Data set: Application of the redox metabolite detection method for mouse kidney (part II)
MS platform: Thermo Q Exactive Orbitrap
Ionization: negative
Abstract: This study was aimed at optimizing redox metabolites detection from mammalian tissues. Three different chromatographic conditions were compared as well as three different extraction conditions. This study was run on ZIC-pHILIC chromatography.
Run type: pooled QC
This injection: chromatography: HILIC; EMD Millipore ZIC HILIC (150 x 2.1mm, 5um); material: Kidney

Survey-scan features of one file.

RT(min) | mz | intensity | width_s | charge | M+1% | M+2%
0.25 | 116.929 | 1.1e6 | 12 | - | - | -
0.25 | 143.108 | 7.9e5 | 9 | - | - | -
0.28 | 135.971 | 6.1e5 | 4 | - | - | -
0.33 | 94.981 | 7.5e6 | 7 | - | - | -
0.40 | 94.981 | 7.2e6 | 7 | - | - | -
0.43 | 116.929 | 1.0e6 | 12 | - | - | -
0.48 | 100.986 | 1.0e6 | 7 | - | - | -
0.53 | 94.981 | 7.0e6 | 6 | - | - | -
0.55 | 143.108 | 8.1e5 | 13 | - | - | -
0.63 | 116.929 | 7.0e5 | 6 | - | - | -
0.70 | 143.108 | 7.2e5 | 6 | - | - | -
0.78 | 94.981 | 6.9e6 | 5 | - | - | -
0.78 | 143.108 | 7.8e5 | 6 | - | - | -
0.83 | 94.981 | 7.2e6 | 5 | - | - | -
0.83 | 100.986 | 1.1e6 | 14 | - | - | -
0.88 | 116.960 | 6.3e5 | 9 | - | - | -
0.95 | 76.970 | 5.5e5 | 35 | - | - | -
0.98 | 94.981 | 7.6e6 | 12 | - | - | -
1.08 | 94.981 | 7.4e6 | 11 | - | - | -
1.18 | 143.108 | 7.8e5 | 8 | - | - | -
1.23 | 100.986 | 1.0e6 | 15 | - | - | -
1.25 | 94.981 | 7.4e6 | 6 | - | - | -
1.30 | 94.981 | 7.2e6 | 4 | - | - | -
1.33 | 135.971 | 6.0e5 | 4 | - | - | -
1.40 | 100.986 | 1.1e6 | 6 | - | - | -
1.40 | 116.960 | 7.0e5 | 145 | - | - | -
1.43 | 94.981 | 7.7e6 | 9 | - | - | -
1.45 | 135.971 | 6.7e5 | 9 | - | - | -
1.53 | 100.986 | 1.1e6 | 6 | - | - | -
1.55 | 135.971 | 6.6e5 | 35 | - | - | -
1.75 | 747.521 | 2.4e6 | 7 | 1 | 50 | 12
1.75 | 810.533 | 2.2e6 | 7 | 1 | 53 | 18
1.75 | 885.555 | 1.7e6 | 9 | 1 | 48 | 19
1.75 | 865.508 | 1.7e6 | 9 | 1 | 53 | 25
1.75 | 782.502 | 9.2e5 | 7 | 1 | 42 | -
1.75 | 834.533 | 7.6e5 | 7 | 1 | 50 | 25
1.75 | 404.761 | 6.6e5 | 7 | 2 | 51 | -
1.75 | 817.506 | 5.4e5 | 9 | 1 | 48 | -
1.75 | 773.538 | 5.4e5 | 10 | 1 | 45 | 26
1.78 | 94.981 | 8.3e6 | 12 | - | - | -
1.78 | 766.544 | 8.5e5 | 23 | - | - | -
1.80 | 325.184 | 1.2e6 | 13 | - | - | -
1.80 | 738.511 | 9.1e5 | 17 | 1 | 46 | 20
1.80 | 764.528 | 8.4e5 | 15 | 1 | 49 | -
1.80 | 762.513 | 8.2e5 | 16 | 1 | 41 | -
1.83 | 339.200 | 6.0e5 | 12 | 1 | 19 | 6
1.85 | 281.249 | 1.4e7 | 12 | 1 | 18 | 1
1.85 | 283.264 | 1.0e7 | 12 | 1 | 17 | -
1.85 | 327.233 | 8.6e6 | 10 | 1 | 25 | 2
1.85 | 866.561 | 5.4e6 | 16 | 1 | 48 | 25
1.85 | 852.582 | 3.9e6 | 20 | 1 | 52 | 17
1.85 | 298.943 | 3.4e6 | 7 | 1 | 4 | 5
1.85 | 265.148 | 2.9e6 | 10 | 1 | 15 | -
1.85 | 842.561 | 2.2e6 | 22 | - | - | -
1.85 | 311.169 | 1.3e6 | 12 | 1 | 17 | -
1.85 | 844.575 | 8.0e5 | 23 | 1 | 46 | -
1.85 | 329.249 | 7.9e5 | 10 | 1 | 29 | -
1.85 | 870.592 | 7.0e5 | 23 | - | - | -
1.87 | 303.233 | 6.6e6 | 10 | 1 | 23 | 3
1.87 | 819.562 | 1.0e6 | 17 | - | - | -
1.87 | 301.217 | 5.8e5 | 11 | 1 | 22 | -
1.89 | 279.233 | 9.5e6 | 11 | 1 | 20 | -
1.89 | 333.013 | 1.1e6 | 9 | 1 | 21 | 12
1.89 | 277.217 | 7.4e5 | 10 | 1 | 19 | -
1.90 | 255.233 | 3.3e7 | 10 | 1 | 17 | 1
1.90 | 379.007 | 6.5e6 | 9 | 1 | 14 | 7
1.90 | 253.217 | 3.5e6 | 11 | 1 | 19 | -
1.90 | 305.249 | 1.0e6 | 10 | - | - | -
1.92 | 422.996 | 1.7e7 | 9 | 1 | 18 | 8
1.92 | 408.981 | 8.0e6 | 9 | 1 | 15 | 8
1.92 | 374.245 | 4.8e6 | 11 | 1 | 24 | 4
1.92 | 227.202 | 2.1e6 | 11 | 1 | 15 | -
1.92 | 350.975 | 1.3e6 | 10 | 1 | 15 | 11
1.92 | 843.564 | 1.1e6 | 20 | - | - | -
1.92 | 318.998 | 8.5e5 | 9 | - | - | -
1.92 | 242.013 | 7.8e5 | 9 | 1 | 9 | -
1.92 | 91.022 | 5.4e5 | 88 | - | - | -
1.95 | 364.991 | 3.3e6 | 9 | 1 | 16 | 9
1.95 | 818.559 | 1.8e6 | 23 | - | - | -
1.95 | 153.997 | 1.3e6 | 12 | - | - | -
1.95 | 761.550 | 9.3e5 | 20 | 1 | 49 | -
1.97 | 226.018 | 2.4e6 | 12 | 1 | 10 | 6
1.97 | 599.321 | 1.2e6 | 16 | 1 | 32 | -
1.97 | 820.574 | 1.1e6 | 32 | 1 | 43 | 15
1.97 | 794.560 | 9.7e5 | 41 | - | - | -
2.00 | 763.566 | 2.1e6 | 32 | 1 | 47 | 12
2.00 | 619.291 | 6.3e5 | 13 | 1 | 45 | -
2.02 | 524.278 | 1.3e6 | 13 | 1 | 28 | 4
2.02 | 500.278 | 5.7e5 | 13 | 1 | 37 | -
2.04 | 480.310 | 7.4e5 | 16 | 1 | 23 | 5
2.07 | 584.358 | 4.3e6 | 16 | 1 | 29 | 7
2.09 | 230.997 | 3.1e6 | 9 | 1 | 8 | 5
2.09 | 582.342 | 1.1e6 | 16 | - | - | -
2.09 | 201.023 | 2.1e6 | 10 | 1 | 8 | 5
2.12 | 556.327 | 1.1e7 | 15 | 1 | 27 | 5
2.12 | 580.327 | 1.8e6 | 15 | 1 | 34 | -
2.12 | 143.108 | 1.5e6 | 35 | - | - | -
2.12 | 409.236 | 1.3e6 | 16 | 1 | 20 | 5
2.12 | 321.044 | 9.8e5 | 10 | 1 | 18 | 5
2.12 | 452.278 | 8.8e5 | 15 | 1 | 20 | 3
2.12 | 212.002 | 7.3e5 | 19 | - | - | -
2.14 | 171.139 | 5.8e6 | 12 | 1 | 11 | -
2.14 | 165.041 | 9.4e5 | 10 | - | - | -
2.26 | 346.050 | 6.3e5 | 9 | 1 | 19 | 4
2.29 | 143.108 | 1.5e6 | 25 | - | - | -
2.31 | 129.092 | 6.4e5 | 10 | - | - | -
2.34 | 76.970 | 6.9e5 | 68 | - | - | -
2.36 | 120.999 | 3.0e6 | 4 | - | - | -
2.39 | 216.124 | 5.7e5 | 7 | - | - | -
2.41 | 94.981 | 8.9e6 | 45 | - | - | -
2.41 | 172.098 | 5.1e6 | 7 | 1 | 8 | -
2.44 | 155.986 | 5.0e6 | 7 | 1 | 7 | 32
2.44 | 115.076 | 1.8e6 | 7 | 1 | 5 | -
2.44 | 254.698 | 1.7e6 | 6 | 3 | 23 | -
2.44 | 199.976 | 1.6e6 | 7 | - | - | -
2.44 | 428.112 | 1.4e6 | 4 | 1 | 15 | 31
2.44 | 125.988 | 1.2e6 | 6 | - | - | -
2.44 | 192.012 | 7.5e5 | 7 | - | - | -
2.44 | 201.973 | 5.6e5 | 6 | - | - | -
2.46 | 414.096 | 5.9e6 | 4 | 1 | 20 | 33
2.46 | 309.101 | 7.6e5 | 5 | 1 | 14 | 7
2.46 | 135.056 | 1.1e7 | 7 | 1 | 7 | -
2.46 | 204.067 | 1.4e6 | 6 | 1 | 13 | -
2.46 | 165.067 | 7.5e5 | 7 | - | - | -
2.46 | 237.052 | 6.6e5 | 4 | 1 | 16 | -
2.46 | 170.082 | 6.2e5 | 7 | - | - | -
2.46 | 121.041 | 5.6e5 | 6 | - | - | -
2.53 | 172.991 | 1.4e6 | 9 | 1 | 8 | -
2.58 | 120.999 | 3.5e6 | 6 | - | - | -
2.61 | 381.981 | 1.3e6 | 13 | - | - | -
2.71 | 192.067 | 6.3e5 | 19 | - | - | -
2.73 | 158.082 | 6.7e5 | 21 | 1 | 9 | -
2.78 | 91.022 | 8.8e5 | 28 | - | - | -
2.78 | 170.001 | 7.9e5 | 15 | 1 | 11 | 34
2.83 | 193.008 | 2.7e6 | 80 | - | - | -
2.85 | 100.986 | 1.1e6 | 94 | - | - | -
2.88 | 188.986 | 9.5e5 | 10 | 1 | 7 | -
2.90 | 178.992 | 2.0e7 | 75 | - | - | -
2.90 | 147.020 | 6.4e5 | 46 | - | - | -
2.90 | 246.992 | 5.4e5 | 10 | - | - | -
2.95 | 178.051 | 1.9e6 | 16 | - | - | -
2.95 | 180.988 | 9.3e5 | 74 | 1 | 12 | -
2.95 | 76.970 | 6.4e5 | 28 | - | - | -
3.00 | 157.014 | 3.1e6 | 13 | 1 | 7 | -
3.03 | 148.994 | 1.5e7 | 78 | 1 | 8 | -
3.05 | 381.970 | 1.1e6 | 16 | - | - | -
3.08 | 179.995 | 1.6e6 | 75 | - | - | -
3.08 | 121.041 | 8.3e5 | 4 | - | - | -
3.10 | 94.981 | 8.7e6 | 37 | - | - | -
3.10 | 120.999 | 4.4e6 | 28 | - | - | -
3.10 | 150.990 | 7.5e5 | 68 | - | - | -
3.10 | 76.970 | 6.4e5 | 12 | - | - | -
3.13 | 222.982 | 4.1e6 | 69 | - | - | -
3.13 | 197.987 | 1.4e6 | 33 | 1 | 7 | -
3.13 | 166.054 | 5.7e5 | 163 | - | - | -
3.15 | 117.056 | 7.2e5 | 10 | - | - | -
3.20 | 458.909 | 1.1e6 | 25 | 1 | 18 | -
3.20 | 274.984 | 8.4e5 | 16 | 1 | 14 | -
3.20 | 366.979 | 6.2e5 | 13 | 1 | 10 | 7
3.23 | 121.041 | 2.3e6 | 10 | 1 | 7 | -
3.25 | 365.975 | 3.6e6 | 16 | - | - | -
3.25 | 410.960 | 1.7e6 | 16 | 1 | 16 | 10
3.25 | 187.025 | 9.3e5 | 16 | 1 | 7 | -
3.27 | 110.991 | 9.7e5 | 7 | - | - | -
3.29 | 446.971 | 2.3e6 | 46 | - | - | -
3.30 | 135.971 | 6.8e5 | 72 | - | - | -
3.32 | 144.067 | 1.5e6 | 16 | - | - | -
3.32 | 147.020 | 6.0e5 | 18 | - | - | -
3.35 | 122.991 | 2.1e6 | 9 | - | - | -
3.35 | 170.010 | 1.2e6 | 16 | - | - | -
3.37 | 183.066 | 9.7e5 | 16 | - | - | -
3.42 | 228.951 | 5.1e6 | 18 | - | - | -
3.42 | 126.968 | 1.9e6 | 18 | 1 | 7 | -
3.42 | 100.986 | 1.3e6 | 29 | - | - | -
3.42 | 212.965 | 6.9e5 | 15 | - | - | -
3.45 | 426.937 | 6.2e7 | 15 | 1 | 17 | 12
3.45 | 184.961 | 1.9e7 | 19 | 1 | 7 | 9
3.45 | 154.963 | 4.9e6 | 18 | - | - | -
3.45 | 292.964 | 9.4e5 | 13 | - | - | -
3.45 | 338.958 | 7.0e5 | 15 | - | - | -
3.50 | 138.986 | 1.7e7 | 6 | - | - | -
3.50 | 115.076 | 6.1e5 | 38 | - | - | -
3.52 | 822.913 | 8.8e5 | 9 | - | - | -
3.57 | 139.989 | 3.8e6 | 6 | - | - | -
3.64 | 201.992 | 8.0e5 | 6 | - | - | -
3.64 | 531.943 | 6.3e5 | 6 | - | - | -
3.66 | 260.993 | 1.3e6 | 10 | - | - | -
3.66 | 432.921 | 6.0e5 | 14 | - | - | -
3.67 | 185.009 | 3.7e6 | 20 | - | - | -
3.67 | 197.977 | 3.2e6 | 7 | - | - | -
3.67 | 257.963 | 2.0e6 | 6 | - | - | -
3.69 | 258.000 | 4.6e6 | 20 | - | - | -
3.69 | 155.993 | 1.3e6 | 10 | - | - | -
3.71 | 201.002 | 1.5e6 | 10 | - | - | -
3.71 | 164.989 | 1.1e6 | 10 | - | - | -
3.71 | 309.985 | 8.0e5 | 3 | - | - | -
3.71 | 394.916 | 7.8e5 | 9 | - | - | -
3.71 | 262.977 | 7.1e5 | 9 | - | - | -
3.74 | 197.481 | 6.4e6 | 29 | - | - | -
3.74 | 259.970 | 6.8e5 | 4 | - | - | -
3.76 | 394.992 | 8.8e6 | 29 | - | - | -
3.76 | 793.942 | 4.7e6 | 28 | - | - | -
3.76 | 395.000 | 3.8e6 | 17 | - | - | -
3.76 | 398.967 | 3.2e6 | 5 | - | - | -
3.76 | 228.979 | 1.8e6 | 19 | - | - | -
3.76 | 205.974 | 1.6e6 | 7 | - | - | -
3.76 | 286.972 | 9.8e5 | 4 | - | - | -
3.78 | 394.986 | 6.6e6 | 6 | - | - | -
3.79 | 276.982 | 4.6e6 | 15 | - | - | -
3.79 | 159.985 | 4.3e6 | 26 | - | - | -
3.79 | 217.987 | 2.8e6 | 23 | - | - | -
3.79 | 256.974 | 2.2e6 | 9 | - | - | -
3.79 | 123.986 | 1.6e6 | 10 | - | - | -
3.79 | 226.009 | 1.3e6 | 19 | - | - | -
3.79 | 308.990 | 1.1e6 | 12 | - | - | -
3.79 | 277.995 | 1.0e6 | 6 | - | - | -
3.81 | 394.755 | 6.6e5 | 16 | - | - | -
3.81 | 170.995 | 5.4e6 | 26 | - | - | -
3.81 | 215.995 | 3.3e6 | 23 | - | - | -
3.81 | 134.007 | 1.8e6 | 6 | - | - | -
3.81 | 225.997 | 1.8e6 | 15 | - | - | -
3.81 | 184.023 | 1.7e6 | 6 | - | - | -
3.81 | 106.996 | 1.5e6 | 6 | - | - | -
3.81 | 259.963 | 1.2e6 | 7 | - | - | -
3.81 | 233.977 | 1.1e6 | 4 | - | - | -
3.83 | 242.982 | 7.5e6 | 24 | 1 | 24 | -
3.84 | 394.965 | 1.4e9 | 28 | 1 | 16 | 8
3.84 | 152.989 | 1.5e8 | 26 | - | - | -
3.84 | 306.985 | 5.5e7 | 28 | 1 | 13 | 10
3.84 | 110.991 | 1.8e7 | 26 | - | - | -
3.84 | 257.967 | 1.1e7 | 19 | - | - | -
3.84 | 199.010 | 9.1e6 | 25 | - | - | -
3.84 | 257.970 | 8.9e6 | 13 | - | - | -
3.84 | 107.991 | 7.8e6 | 25 | - | - | -
3.84 | 261.973 | 4.4e6 | 19 | 1 | 19 | -
3.84 | 204.979 | 4.4e6 | 19 | - | - | -
3.84 | 171.988 | 4.0e6 | 23 | - | - | -
3.84 | 199.983 | 3.6e6 | 25 | - | - | -
3.84 | 135.986 | 3.6e6 | 17 | - | - | -
3.84 | 244.973 | 3.6e6 | 23 | - | - | -
3.84 | 197.982 | 2.8e6 | 16 | - | - | -
3.84 | 398.956 | 2.4e6 | 25 | - | - | -
3.84 | 232.993 | 2.3e6 | 21 | - | - | -
3.84 | 193.008 | 2.1e6 | 13 | - | - | -
3.84 | 198.975 | 1.5e6 | 9 | - | - | -
3.84 | 153.989 | 1.2e6 | 10 | - | - | -
3.84 | 112.987 | 8.1e5 | 6 | - | - | -
3.85 | 260.993 | 1.5e6 | 7 | - | - | -
3.86 | 138.986 | 2.5e8 | 16 | 1 | 7 | 5
3.86 | 790.942 | 6.6e7 | 28 | 1 | 33 | 25
3.86 | 122.991 | 4.0e7 | 22 | 1 | 9 | 15
3.86 | 200.018 | 1.4e7 | 23 | 1 | 15 | -
3.86 | 232.974 | 9.7e6 | 22 | - | - | -
3.86 | 205.986 | 5.3e6 | 22 | - | - | -
3.86 | 138.020 | 4.9e6 | 25 | - | - | -
3.86 | 277.975 | 4.1e6 | 21 | - | - | -
3.86 | 233.981 | 2.7e6 | 13 | - | - | -
3.86 | 139.985 | 2.5e6 | 19 | - | - | -
3.86 | 171.015 | 2.3e6 | 7 | - | - | -
3.86 | 245.982 | 1.3e6 | 19 | - | - | -
3.86 | 241.974 | 1.3e6 | 7 | - | - | -
3.86 | 228.008 | 1.1e6 | 16 | - | - | -
3.88 | 257.982 | 1.9e9 | 23 | 1 | 14 | 9
3.88 | 229.987 | 2.0e8 | 23 | 1 | 13 | 9
3.88 | 197.987 | 7.7e7 | 25 | 1 | 8 | -
3.88 | 169.992 | 7.4e7 | 26 | - | - | -
3.88 | 196.979 | 6.7e7 | 23 | - | - | -
3.88 | 275.979 | 4.1e7 | 23 | - | - | -
3.88 | 153.997 | 3.4e7 | 31 | 1 | 8 | -
3.88 | 303.975 | 2.7e7 | 22 | 1 | 14 | 10
3.88 | 261.980 | 1.3e7 | 23 | - | - | -
3.88 | 213.992 | 9.0e6 | 23 | - | - | -
3.88 | 172.023 | 5.8e6 | 23 | - | - | -
3.88 | 395.941 | 9.6e5 | 6 | - | - | -
3.88 | 395.179 | 7.3e5 | 7 | - | - | -
3.90 | 261.518 | 1.2e6 | 23 | - | - | -
3.91 | 227.005 | 1.2e7 | 23 | - | - | -
3.91 | 154.985 | 7.3e6 | 26 | - | - | -
3.91 | 216.979 | 3.8e6 | 20 | - | - | -
3.91 | 351.979 | 2.9e6 | 19 | - | - | -
3.91 | 175.010 | 2.8e6 | 19 | - | - | -
3.91 | 812.923 | 2.7e6 | 12 | - | - | -
3.91 | 321.985 | 2.5e6 | 6 | - | - | -
3.91 | 201.002 | 1.7e6 | 10 | - | - | -
3.91 | 134.007 | 1.5e6 | 10 | - | - | -
3.91 | 233.986 | 1.3e6 | 7 | - | - | -
3.91 | 234.969 | 1.3e6 | 6 | - | - | -
3.91 | 432.921 | 9.5e5 | 12 | - | - | -
3.93 | 261.510 | 7.2e5 | 26 | - | - | -
3.93 | 273.976 | 3.6e7 | 23 | 1 | 16 | -
3.93 | 231.990 | 1.6e7 | 23 | - | - | -
3.93 | 153.992 | 1.0e7 | 23 | - | - | -
3.93 | 257.963 | 5.1e6 | 15 | - | - | -
3.93 | 203.995 | 4.6e6 | 23 | - | - | -
3.93 | 262.984 | 2.3e6 | 8 | - | - | -
3.93 | 164.989 | 2.3e6 | 12 | - | - | -
3.93 | 162.002 | 2.2e6 | 22 | - | - | -
3.93 | 214.987 | 1.9e6 | 12 | - | - | -
3.93 | 201.992 | 1.6e6 | 22 | - | - | -
3.93 | 261.996 | 1.0e6 | 4 | - | - | -
3.93 | 309.984 | 9.2e5 | 9 | - | - | -
3.93 | 395.995 | 8.7e5 | 10 | - | - | -
3.96 | 228.013 | 7.9e6 | 24 | 1 | 16 | -
3.96 | 98.743 | 2.4e6 | 31 | - | - | -
3.96 | 229.959 | 2.2e6 | 7 | - | - | -
3.96 | 177.979 | 2.0e6 | 16 | - | - | -
3.96 | 276.988 | 1.8e6 | 19 | - | - | -
3.96 | 124.987 | 1.7e6 | 25 | - | - | -
3.96 | 111.994 | 1.6e6 | 6 | - | - | -
3.96 | 286.971 | 1.0e6 | 3 | - | - | -
3.98 | 352.971 | 1.8e6 | 28 | - | - | -
3.98 | 350.975 | 2.0e7 | 25 | - | - | -
3.98 | 230.981 | 4.5e6 | 21 | - | - | -
3.98 | 416.947 | 3.0e6 | 38 | - | - | -
3.98 | 87.885 | 2.2e6 | 28 | - | - | -
3.98 | 151.981 | 2.2e6 | 31 | - | - | -
4.00 | 260.993 | 2.0e6 | 9 | - | - | -
4.00 | 794.940 | 2.0e6 | 15 | - | - | -
4.00 | 87.883 | 1.7e6 | 29 | - | - | -
4.00 | 277.995 | 7.9e5 | 4 | - | - | -
4.00 | 394.757 | 7.3e5 | 9 | - | - | -
4.03 | 227.202 | 8.5e5 | 88 | - | - | -
4.03 | 212.018 | 8.2e5 | 6 | - | - | -
4.03 | 395.038 | 8.1e5 | 7 | - | - | -
4.03 | 261.990 | 6.6e5 | 4 | - | - | -
4.03 | 258.015 | 5.8e5 | 5 | - | - | -
4.03 | 258.012 | 5.7e5 | 5 | - | - | -
4.05 | 111.020 | 3.5e6 | 16 | - | - | -
4.05 | 75.009 | 2.4e6 | 15 | - | - | -
4.05 | 394.923 | 1.3e6 | 6 | - | - | -
4.05 | 197.982 | 1.2e6 | 6 | - | - | -
4.05 | 103.004 | 1.0e6 | 12 | - | - | -
4.07 | 335.017 | 5.5e5 | 3 | - | - | -
4.08 | 184.961 | 6.7e5 | 15 | - | - | -
4.13 | 94.981 | 9.9e6 | 45 | - | - | -
4.15 | 189.034 | 1.6e6 | 16 | - | - | -
4.17 | 132.013 | 8.4e5 | 13 | - | - | -
4.20 | 134.047 | 4.1e6 | 19 | - | - | -
4.20 | 208.029 | 5.6e5 | 13 | - | - | -
4.22 | 143.108 | 1.0e6 | 53 | - | - | -
4.25 | 100.986 | 1.2e6 | 44 | - | - | -
4.25 | 584.977 | 5.6e5 | 14 | 1 | 25 | -
4.27 | 76.970 | 7.5e5 | 35 | - | - | -
4.35 | 218.103 | 2.0e6 | 21 | - | - | -
4.37 | 167.005 | 1.8e6 | 28 | - | - | -
4.37 | 181.992 | 1.5e6 | 38 | 1 | 12 | -
4.42 | 281.249 | 1.4e6 | 99 | 1 | 23 | -
4.42 | 293.176 | 6.5e5 | 198 | 1 | 24 | -
4.42 | 115.076 | 5.5e5 | 441 | - | - | -
4.57 | 95.980 | 6.1e5 | 99 | - | - | -
4.59 | 362.993 | 1.8e7 | 23 | 1 | 15 | 5
4.59 | 228.013 | 8.9e6 | 25 | 1 | 13 | -
4.59 | 275.013 | 7.5e6 | 23 | - | - | -
4.59 | 272.002 | 6.7e6 | 22 | 1 | 13 | 5
4.59 | 758.970 | 2.3e6 | 25 | 1 | 35 | 18
4.59 | 198.015 | 1.8e6 | 24 | 1 | 14 | -
4.59 | 726.997 | 8.4e5 | 16 | 1 | 37 | 13
4.59 | 245.015 | 7.9e5 | 20 | - | - | -
4.59 | 199.170 | 6.8e5 | 142 | - | - | -
4.64 | 94.981 | 1.0e7 | 32 | - | - | -
4.64 | 129.019 | 1.4e6 | 21 | - | - | -
4.64 | 276.017 | 9.2e5 | 25 | - | - | -
4.64 | 166.054 | 6.2e5 | 135 | - | - | -
4.64 | 145.051 | 5.8e5 | 22 | - | - | -
4.67 | 157.123 | 1.1e6 | 612 | - | - | -
4.67 | 103.040 | 6.7e5 | 7 | - | - | -
4.72 | 111.020 | 5.1e6 | 7 | - | - | -
4.74 | 129.019 | 1.5e6 | 10 | 1 | 7 | -
4.74 | 76.970 | 7.9e5 | 27 | - | - | -
4.77 | 103.040 | 1.5e6 | 6 | - | - | -
4.77 | 135.971 | 9.5e5 | 49 | - | - | -
4.79 | 167.005 | 1.7e6 | 49 | 1 | 9 | 5
4.79 | 335.017 | 1.5e6 | 79 | - | - | -
4.84 | 89.024 | 1.0e6 | 6 | - | - | -
4.86 | 103.040 | 1.9e6 | 6 | 1 | 6 | -
4.89 | 164.072 | 2.9e6 | 21 | 1 | 11 | -
4.89 | 243.062 | 1.1e6 | 19 | - | - | -
4.91 | 111.020 | 1.0e7 | 19 | - | - | -
4.94 | 143.108 | 8.2e5 | 30 | - | - | -
4.96 | 100.986 | 1.2e6 | 52 | - | - | -
4.96 | 265.044 | 7.9e5 | 21 | - | - | -
4.98 | 306.058 | 2.2e6 | 19 | 1 | 11 | -
4.99 | 89.024 | 2.4e7 | 9 | - | - | -
5.04 | 94.981 | 9.9e6 | 57 | - | - | -
5.06 | 89.025 | 8.3e7 | 16 | - | - | -
5.11 | 199.038 | 8.0e5 | 24 | - | - | -
5.21 | 129.019 | 1.1e6 | 7 | - | - | -
5.24 | 89.027 | 6.9e5 | 16 | - | - | -
5.24 | 91.029 | 6.1e5 | 24 | - | - | -
5.26 | 200.020 | 9.3e5 | 27 | - | - | -
5.29 | 89.025 | 8.8e7 | 12 | 1 | 3 | -
5.29 | 135.031 | 1.0e7 | 22 | 1 | 6 | -
5.29 | 187.042 | 3.4e6 | 18 | 1 | 7 | -
5.29 | 157.013 | 1.3e6 | 22 | - | - | -
5.29 | 293.052 | 5.7e5 | 16 | 1 | 12 | -
5.31 | 186.046 | 8.6e5 | 18 | - | - | -
5.38 | 129.019 | 1.2e6 | 6 | - | - | -
5.38 | 147.030 | 1.0e6 | 18 | 1 | 7 | -
5.48 | 143.108 | 7.7e5 | 9 | - | - | -
5.53 | 274.000 | 1.3e6 | 30 | 1 | 16 | 1
